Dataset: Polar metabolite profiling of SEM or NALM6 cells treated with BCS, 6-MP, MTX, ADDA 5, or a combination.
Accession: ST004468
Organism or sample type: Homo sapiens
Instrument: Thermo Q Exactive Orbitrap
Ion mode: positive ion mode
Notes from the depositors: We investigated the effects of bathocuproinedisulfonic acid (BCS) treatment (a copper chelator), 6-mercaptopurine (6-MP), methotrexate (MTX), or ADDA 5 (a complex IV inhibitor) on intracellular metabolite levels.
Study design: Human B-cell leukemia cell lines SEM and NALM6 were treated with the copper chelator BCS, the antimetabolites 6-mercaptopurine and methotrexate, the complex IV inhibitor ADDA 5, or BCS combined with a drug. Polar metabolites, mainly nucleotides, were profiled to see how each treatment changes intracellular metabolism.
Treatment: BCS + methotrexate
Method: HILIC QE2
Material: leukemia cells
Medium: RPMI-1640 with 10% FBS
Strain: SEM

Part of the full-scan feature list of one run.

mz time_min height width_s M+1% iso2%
124.024 11.16 1.3e5 10 - -
302.050 11.16 1.3e5 66 - -
186.040 11.16 1.2e5 59 - -
141.018 11.16 1.2e5 13 - -
298.055 11.16 1.1e5 16 - -
333.093 11.18 1.2e6 15 13 -
291.129 11.18 7.3e5 13 - -
314.108 11.18 6.0e5 21 - -
546.999 11.18 2.3e5 16 - -
316.066 11.18 2.1e5 58 - -
348.092 11.18 1.8e5 37 - -
560.924 11.18 1.4e5 15 - -
262.056 11.18 1.3e5 50 - -
216.050 11.18 1.2e5 27 - -
393.113 11.18 1.2e5 28 - -
139.018 11.18 1.1e5 13 - -
348.070 11.21 9.2e5 26 - -
236.124 11.21 8.2e5 16 - -
422.035 11.21 5.0e5 18 - -
442.063 11.21 2.1e5 41 - -
422.092 11.21 1.9e5 21 - -
261.061 11.21 1.4e5 21 - -
426.991 11.21 1.4e5 21 - -
476.101 11.21 1.3e5 9 - -
304.077 11.21 1.2e5 9 - -
191.038 11.21 1.2e5 7 - -
317.061 11.23 4.7e5 16 - -
403.145 11.23 2.0e5 15 - -
376.087 11.23 1.7e5 50 - -
268.066 11.23 1.7e5 10 - -
344.108 11.23 1.4e5 18 - -
287.039 11.23 1.3e5 18 - -
480.098 11.23 1.2e5 61 - -
365.101 11.23 1.1e5 9 - -
176.038 11.26 1.3e5 9 - -
318.045 11.26 1.2e5 9 - -
155.034 11.26 1.1e5 16 - -
335.071 11.28 7.3e5 15 14 -
303.047 11.28 6.7e5 19 - -
251.087 11.28 5.1e5 24 - -
364.064 11.28 2.4e5 16 - -
538.083 11.28 1.4e5 9 - -
394.108 11.28 1.3e5 50 - -
134.038 11.28 1.2e5 12 - -
152.057 11.28 1.1e5 15 - -
437.104 11.28 1.1e5 15 - -
234.041 11.28 1.0e5 31 - -
175.071 11.31 1.1e5 12 - -
706.014 11.33 1.0e6 13 31 20
387.064 11.33 5.8e5 41 - -
164.055 11.33 2.4e5 18 - -
177.043 11.33 2.2e5 10 - -
134.049 11.33 1.9e5 10 - -
343.039 11.33 1.5e5 10 - -
147.092 11.33 1.4e5 193 - -
803.990 11.33 1.4e5 7 - -
260.196 11.33 1.3e5 15 - -
382.078 11.33 1.2e5 22 - -
882.057 11.33 1.1e5 7 - -
438.123 11.33 1.0e5 29 - -
353.093 11.36 9.4e5 12 - -
74.024 11.36 8.4e5 13 - -
156.026 11.36 4.6e5 13 - -
375.075 11.36 4.3e5 10 - -
222.108 11.36 1.7e5 12 - -
70.029 11.36 1.2e5 12 - -
135.042 11.36 1.2e5 10 - -
663.453 11.36 1.2e5 152 - -
441.079 11.36 1.2e5 33 - -
399.250 11.36 1.2e5 470 - -
221.014 11.36 1.1e5 9 - -
131.045 11.38 7.3e5 13 - -
359.069 11.38 5.0e5 16 - -
155.081 11.38 3.6e5 35 - -
178.048 11.38 2.7e5 13 - -
157.061 11.38 2.6e5 15 - -
375.063 11.38 1.9e5 10 - -
215.006 11.38 1.8e5 16 - -
243.026 11.38 1.6e5 12 - -
200.067 11.38 1.3e5 10 - -
206.114 11.40 8.1e5 33 - -
744.081 11.40 1.6e5 13 - -
355.098 11.40 1.5e5 30 - -
211.035 11.43 2.9e5 13 - -
269.038 11.43 2.7e5 12 - -
202.035 11.43 2.5e5 16 - -
181.024 11.43 2.5e5 13 - -
382.108 11.43 1.4e5 22 - -
319.113 11.43 1.4e5 16 - -
380.167 11.43 1.0e5 148 - -
375.114 11.45 6.3e5 13 15 -
391.043 11.45 4.8e5 13 - -
334.087 11.45 2.4e5 19 - -
308.061 11.45 2.0e5 35 - -
177.058 11.45 1.7e5 15 - -
177.040 11.45 1.4e5 22 - -
429.039 11.45 1.4e5 26 - -
395.999 11.45 1.2e5 10 - -
365.069 11.48 4.5e5 13 - -
360.113 11.48 2.5e5 13 - -
